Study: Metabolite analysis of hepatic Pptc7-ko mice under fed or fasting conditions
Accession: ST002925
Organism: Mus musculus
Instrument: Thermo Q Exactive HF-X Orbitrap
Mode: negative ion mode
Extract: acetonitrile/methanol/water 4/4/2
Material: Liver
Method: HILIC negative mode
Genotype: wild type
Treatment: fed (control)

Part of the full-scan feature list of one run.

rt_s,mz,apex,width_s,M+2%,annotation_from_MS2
485,111.008,9.7e6,4,-,
485,129.018,8.9e6,4,-,
485,130.956,8.7e6,7,-,
485,116.971,7.9e6,11,32,
485,71.013,7.2e6,4,-,
485,167.834,6.4e6,2,-,
486,226.996,1.4e8,4,33,
486,142.998,6.7e7,8,1,C5H3O5-
486,208.985,3.4e7,6,33,C6H6ClO6-
486,197.807,2.2e7,3,54,
486,195.810,1.7e7,3,-,
486,173.008,1.4e7,6,-,C6H5O6-
486,82.953,1.4e7,4,-,
486,99.008,1.3e7,4,-,
486,582.377,8.5e6,3,8,
486,226.012,5.7e6,5,-,
487,255.822,9.5e6,3,-,
487,257.819,9.3e6,3,-,
487,169.833,8.8e6,3,-,
487,167.836,5.8e6,3,-,
488,578.346,8.5e6,3,-,
489,554.346,4.2e7,3,5,
489,480.309,1.5e7,4,4,
491,189.040,1.0e7,3,-,C7H9O6-
492,164.071,5.2e7,6,-,C9H10NO2-
492,123.901,1.6e7,39,-,
492,125.899,8.4e6,37,-,
495,114.935,6.6e6,34,-,
502,130.086,2.0e8,5,-,
502,212.090,1.0e7,6,-,
510,236.004,1.7e7,58,2,
511,254.015,3.4e7,32,2,
511,203.082,2.3e7,4,1,Tryptophan; C11H12N2O2 [M-H]-
515,212.090,6.1e6,5,-,
521,146.965,8.4e7,54,1,
532,148.043,1.8e7,6,5,
532,181.071,9.4e6,14,1,C6H14O6 [M-H]-
536,141.016,1.7e8,69,-,
536,201.025,2.0e7,60,2,
536,156.990,7.5e6,95,-,
536,223.019,5.7e6,36,-,
539,142.019,7.7e6,69,-,
543,217.002,4.7e7,63,-,
553,242.051,5.6e7,22,2,
553,217.029,2.2e7,19,-,
553,296.135,8.7e6,5,2,
554,116.071,6.1e7,6,-,
555,146.045,1.2e7,4,-,
557,71.013,2.4e7,17,-,
558,179.055,7.1e7,16,-,
558,128.034,1.6e7,4,-,C5H6NO3-
558,85.028,6.1e6,17,-,
560,215.032,6.9e7,19,-,
560,113.023,4.4e7,16,-,
560,239.077,3.9e7,15,-,
560,161.045,2.3e7,17,-,
560,101.023,2.1e7,18,-,
560,143.034,1.2e7,17,-,
561,221.066,7.8e6,6,1,
562,119.034,3.5e7,122,-,
563,146.045,5.6e6,3,-,
564,180.066,2.7e7,5,1,
564,185.021,9.2e6,4,-,C4H10O6P-
568,187.072,2.1e7,5,1,Aceglutamide; C7H12N2O4 [M-H]-
568,238.093,1.1e7,32,-,C8H16NO7-
574,167.020,2.6e7,5,1,C5H4N4O3 [M-H]-
578,146.965,4.5e7,20,-,
580,408.090,9.6e6,5,7,C14H22N3O7S2-
586,254.015,5.0e7,15,2,
586,236.004,2.0e7,18,-,
586,226.996,9.6e6,22,32,
587,114.055,3.2e7,5,-,
587,142.998,1.6e7,24,1,C5H3O5-
587,181.028,1.1e7,4,4,
587,135.029,1.6e7,6,1,
590,175.024,7.5e8,6,1,
590,87.008,2.9e7,7,-,
590,115.003,1.7e7,6,-,C4H3O4-
590,238.020,1.3e7,6,2,
592,174.874,8.1e6,6,-,
593,166.028,6.0e6,4,4,
595,232.924,1.1e7,13,-,
596,146.965,2.3e7,9,-,
596,280.028,7.4e6,8,3,
597,245.043,3.2e7,5,-,C6H14O8P-
597,357.089,7.6e6,4,4,
598,195.050,2.2e8,6,1,
599,235.953,1.3e7,9,-,
599,313.931,9.2e6,9,-,
599,116.927,7.2e6,9,-,
600,172.957,2.7e7,44,-,
600,94.980,6.4e6,34,-,
601,366.080,2.5e7,4,8,
604,206.010,5.7e6,9,-,
604,165.040,5.6e6,12,-,C5H9O6-
604,124.033,5.5e6,4,-,
607,124.006,2.0e9,6,5,
607,249.022,1.6e8,5,9,
607,125.006,1.6e7,6,-,
607,271.004,1.2e7,7,10,
607,125.003,7.5e6,5,-,
607,624.066,5.7e6,5,25,
607,79.956,7.0e7,6,-,
607,499.051,2.0e7,5,18,
608,473.101,6.9e6,3,-,
609,348.087,1.8e8,3,4,
609,411.074,6.5e6,4,8,
610,635.154,6.3e6,3,13,
610,448.012,5.9e6,3,-,
611,175.024,9.1e6,15,-,C6H7O6-
611,572.080,5.6e7,4,4,
611,134.894,8.4e6,6,-,
612,286.060,3.4e8,4,4,
612,166.017,8.9e7,5,5,C4H8NO4S-
612,383.114,1.1e7,6,3,S-adenosylhomocysteine; C14H20N6O5S [M-H]-
612,116.927,9.7e6,12,-,
612,573.127,7.4e6,4,9,
615,141.016,4.9e7,31,-,
615,217.002,6.6e6,27,-,
616,130.050,7.7e6,5,-,
618,348.087,1.2e7,4,1,
619,161.045,1.5e7,5,1,Meglutol; C6H10O5 [M-H]-
619,664.118,1.4e7,4,6,
619,118.050,4.9e7,5,1,
623,88.039,3.1e8,4,-,
623,146.965,2.8e7,7,-,
623,170.043,5.7e6,5,-,
625,235.953,2.0e7,23,-,
625,286.060,6.9e7,7,4,C8H16NO8S-
627,324.093,8.5e6,5,2,N-Glycolylneuraminic acid; C11H19NO10 [M-H]-
627,145.013,1.2e7,4,-,C5H5O5-
627,101.023,1.2e7,31,-,C4H5O3-
627,320.092,1.1e7,4,4,
628,130.061,1.4e7,4,2,
630,202.071,6.3e6,4,-,C8H12NO5-
630,232.924,1.9e7,9,-,
630,313.931,1.6e7,20,-,
630,232.979,6.7e6,21,-,
630,310.902,6.7e6,6,-,
630,208.934,6.4e6,22,-,
630,292.891,6.3e6,6,-,
633,188.056,1.1e8,4,1,N-acetyl-dl-glutamic acid; C7H11NO5 [M-H]-
634,249.055,1.2e7,5,5,gamma-Glutamylcysteine; C8H14N2O5S [M-H]-
634,403.555,9.7e6,4,-,
635,125.017,4.6e7,4,4,
635,98.006,8.7e6,5,-,
635,161.045,1.6e7,4,-,C6H9O5-
635,228.081,8.3e6,4,4,
636,117.018,4.1e8,6,1,C4H5O4-
636,174.040,3.6e7,3,-,
636,73.028,2.6e7,6,-,
636,179.055,2.6e7,4,-,
636,239.077,1.6e7,4,2,
636,99.008,9.9e6,6,-,
637,108.011,4.0e7,4,5,
637,193.035,2.7e7,7,2,C6H9O7-
637,133.013,5.9e6,5,-,
637,558.064,8.4e7,3,-,C15H22N5O14P2-
637,288.120,5.3e7,4,2,
637,82.953,1.6e7,9,-,
637,84.950,5.4e6,4,-,
638,147.029,1.3e8,4,1,C5H7O5-
638,135.029,7.4e7,3,1,
638,194.905,2.3e7,3,-,
638,129.018,2.2e7,4,-,
638,273.038,1.0e7,3,-,
638,481.050,6.2e6,3,-,
638,560.081,5.6e6,3,-,
638,173.008,1.6e7,3,-,
638,684.051,5.9e6,3,-,
638,85.028,5.4e6,3,-,
639,302.533,5.0e7,3,-,
639,606.075,1.9e8,4,5,
640,468.129,1.0e7,5,-,
641,306.076,2.4e9,5,4,
641,272.089,9.0e7,5,2,C10H14N3O6-
641,613.160,2.1e7,5,12,
641,288.066,1.5e7,5,-,C10H14N3O5S-
641,254.078,1.0e7,5,-,C10H12N3O5-
641,228.099,7.2e6,5,-,C9H14N3O4-
641,210.088,6.2e6,5,-,C9H12N3O3-
642,145.061,6.6e8,4,1,
642,127.050,3.2e7,5,-,C5H7N2O2-
643,305.729,1.7e7,5,-,
643,306.419,1.1e7,5,6,
643,766.108,7.2e6,4,10,C21H35N7O16P3S-
643,382.550,2.8e7,4,-,
643,328.058,1.6e7,7,-,
644,131.034,8.1e6,4,-,C5H7O4-
646,308.992,7.5e6,4,4,
646,71.013,6.8e6,6,-,
647,133.013,7.9e8,6,1,C4H5O5-
647,115.003,5.5e7,6,1,
648,232.924,1.3e7,6,-,
648,236.987,6.7e6,6,-,
649,351.056,1.0e8,3,3,C12H15O12-
649,131.045,1.0e7,5,-,
649,587.029,8.5e6,5,6,
650,282.020,1.4e7,4,-,
651,565.048,2.7e8,4,4,Uridine diphosphate glucose; C15H24N2O17P2 [M-H]-
651,74.024,9.6e7,5,1,
652,146.045,7.1e8,5,1,C5H9NO4 [M-H]-
652,102.055,6.2e7,5,1,
652,128.034,5.9e7,5,1,
653,104.034,5.1e7,4,1,
653,268.049,7.1e6,3,6,
654,132.029,1.1e8,5,1,C4H7NO4 [M-H]-
654,540.054,6.3e7,5,4,
654,355.088,1.5e7,4,3,C12H19O12-
654,460.076,6.5e6,4,-,
655,662.102,2.8e7,5,5,
656,195.050,5.9e6,11,-,
657,346.055,5.4e8,4,2,
657,693.119,1.3e7,3,7,C20H27N10O14P2-
658,424.033,6.5e7,5,3,
658,406.022,8.9e6,5,-,
658,332.030,3.7e7,4,-,
658,333.059,1.5e7,4,-,C9H18O11P-
658,665.069,5.5e6,3,8,
659,502.010,7.7e6,5,12,
660,154.061,1.9e7,11,-,C6H9N3O2 [M-H]-
660,235.953,1.4e7,3,-,
660,313.931,6.2e6,2,-,
660,208.934,6.1e6,4,-,
662,304.115,9.9e6,4,-,
662,194.905,4.0e7,5,-,
662,310.902,1.4e7,7,-,
662,292.891,1.1e7,7,-,
662,84.950,7.2e6,21,-,
662,195.905,6.4e6,5,-,
662,272.883,5.9e6,6,-,
664,96.959,5.0e8,4,5,
664,174.937,1.2e8,3,6,
664,232.924,4.8e7,6,-,
664,252.914,4.7e7,4,-,
664,270.925,1.3e7,5,-,
664,629.135,1.3e7,5,6,
664,194.927,8.5e6,2,-,
664,292.946,7.1e6,6,-,
664,404.051,6.8e6,3,-,
664,233.924,6.8e6,6,-,
664,175.936,6.5e6,3,-,
664,253.038,7.1e6,3,-,
665,129.018,6.8e6,3,-,
666,160.061,8.3e7,4,1,
666,175.024,2.6e7,4,-,Tricarballylic acid; C6H8O6 [M-H]-
666,235.953,1.1e7,2,-,
666,88.039,1.1e7,8,-,
666,208.934,5.4e6,4,-,
667,289.068,1.3e7,5,-,
667,203.067,6.1e6,5,-,
668,114.932,6.2e6,3,-,
668,323.028,4.0e8,3,2,
668,401.006,1.3e8,3,2,
668,112.936,6.5e7,3,-,
668,478.983,2.2e7,3,8,
668,382.995,1.5e7,3,3,
668,647.064,1.3e7,2,5,
668,422.954,8.1e6,2,-,
668,496.994,5.5e6,3,11,
670,494.988,8.2e6,3,-,
670,435.021,6.0e6,3,-,
670,284.950,7.0e6,4,-,
671,188.962,2.3e8,5,4,
671,110.984,1.3e8,4,1,
671,78.958,9.0e7,4,-,
671,282.944,7.4e7,3,-,
671,266.940,7.3e7,5,-,
671,222.977,2.4e7,3,-,
671,210.910,1.7e7,4,-,
671,362.928,1.2e7,5,10,
671,189.961,1.1e7,5,-,
671,264.934,9.9e6,3,-,
671,326.906,9.6e6,5,9,
671,420.888,7.3e6,3,18,
671,267.939,6.7e6,5,4,
671,342.911,4.0e7,3,20,
671,288.888,1.1e7,3,-,
672,289.010,6.4e7,3,-,
672,402.995,2.4e7,3,2,
672,300.001,1.3e7,4,-,
672,113.023,5.6e6,3,-,
673,579.027,1.4e8,3,5,Uridine 5'-diphosphoglucuronic acid; C15H22N2O18P2 [M-H]-
673,503.999,2.1e7,3,4,
673,375.992,1.2e7,3,-,
673,225.007,5.7e6,3,-,
674,426.022,8.7e7,4,3,
674,82.953,2.0e7,29,-,
674,88.987,6.8e6,7,-,
675,347.039,5.8e7,4,2,Inosine-5'-monophosphate; C10H13N4O8P [M-H]-
675,425.017,1.2e7,4,-,
676,220.118,6.1e6,4,-,
677,171.006,6.5e8,5,1,
677,248.983,2.3e8,5,-,
677,343.020,1.0e8,3,3,
677,402.986,6.1e7,3,3,
677,366.965,2.4e7,3,2,
677,270.931,2.1e7,5,-,
677,444.943,1.4e7,3,7,
677,384.976,1.4e7,3,-,
677,230.973,1.3e7,5,-,
677,426.932,1.2e7,3,7,
677,348.909,8.3e6,5,9,
677,212.962,6.9e7,5,3,
677,249.983,8.0e6,5,-,
677,250.980,7.8e6,5,-,
677,96.969,5.9e6,7,-,
678,326.961,4.5e7,6,-,
678,146.045,1.5e7,3,-,
678,371.538,9.1e6,4,-,
678,344.971,7.4e6,6,6,
678,386.062,6.5e6,3,-,
678,422.949,5.8e6,6,11,
678,404.938,5.6e6,6,14,
679,191.019,6.5e7,5,1,Citric acid; C6H8O7 [M-H]-
679,306.989,7.6e6,3,-,
679,84.950,5.9e6,6,-,
680,229.011,3.3e7,3,2,C5H10O8P-
680,214.048,1.9e8,4,1,
681,604.070,8.0e6,3,5,
684,94.980,1.5e7,56,-,
684,173.957,7.3e6,17,-,
685,232.924,3.6e7,15,-,
685,235.953,2.2e7,14,-,
685,313.931,1.8e7,12,-,
685,310.902,1.5e7,12,-,
685,292.891,1.3e7,12,-,
685,370.868,1.2e7,12,16,
685,232.979,1.1e7,18,-,
685,208.934,1.1e7,15,-,
685,233.924,5.4e6,15,-,
689,445.053,2.3e7,3,3,Cdp-ethanolamine; C11H20N4O11P2 [M-H]-
689,259.022,2.1e7,4,2,
690,391.908,6.2e6,11,-,
691,172.957,6.9e7,18,-,
691,146.965,7.9e6,10,-,
692,154.947,1.2e7,19,-,
693,289.033,2.8e7,4,2,C7H14O10P-
694,322.044,1.4e7,3,2,
694,367.010,8.5e6,3,-,
694,362.051,8.5e7,4,2,
694,166.974,2.1e7,3,-,
694,440.028,1.7e7,3,3,
694,244.952,1.6e7,2,-,
694,422.087,1.3e7,3,3,
694,535.084,7.2e6,5,-,
696,96.969,2.3e8,7,1,
696,78.958,8.6e7,8,-,
696,194.946,3.2e7,5,-,
696,176.935,1.1e7,5,-,
696,178.972,8.0e6,10,-,
696,216.928,5.7e6,5,-,
697,314.880,2.2e7,6,-,
697,254.913,2.1e7,7,-,
697,275.125,1.4e7,5,-,
697,175.946,7.9e6,10,-,
698,374.846,1.3e7,6,10,
698,434.813,6.1e6,5,10,
698,174.946,1.6e8,10,1,
698,196.894,7.2e6,9,-,
699,96.959,9.9e6,8,-,
700,316.116,7.6e7,4,2,C8H20NO6P [M+CH3COO]-
700,354.072,3.2e7,5,2,
700,274.872,6.4e6,8,-,
700,242.080,7.2e7,4,1,C7H17NO6P-
700,191.019,5.9e7,11,1,Citric acid; C6H8O7 [M-H]-
700,432.049,1.0e7,5,-,
701,252.924,8.3e7,10,-,
701,234.913,5.6e7,10,-,
701,312.891,2.9e7,11,-,
701,330.901,2.2e7,11,8,
701,253.923,8.2e6,10,3,
701,348.912,7.5e6,7,7,
701,84.950,6.1e6,8,-,
701,235.913,5.5e6,10,-,
702,194.905,2.2e7,7,-,
702,390.868,6.6e6,5,10,
702,408.879,5.7e6,11,16,
703,189.051,5.5e6,4,-,
704,310.902,9.9e6,6,-,
704,292.891,8.3e6,6,-,
704,208.934,6.4e6,4,-,
704,370.868,5.9e6,6,-,
704,235.953,1.4e7,4,-,
705,259.022,2.9e7,4,2,
705,313.931,9.4e6,4,-,
706,146.965,1.7e7,3,-,
709,305.069,5.5e7,4,-,
709,611.145,2.1e7,4,11,
709,649.101,1.3e7,3,18,
710,324.046,2.0e7,3,-,
710,343.024,1.2e7,3,-,
711,154.061,1.5e7,4,-,C6H9N3O2 [M-H]-
715,156.863,8.0e6,10,7,
715,159.964,5.9e6,10,-,
716,352.945,5.7e7,7,21,
716,450.922,3.4e7,6,27,
716,254.968,3.3e7,9,15,
716,548.899,1.2e7,6,34,
716,156.990,6.7e8,12,7,
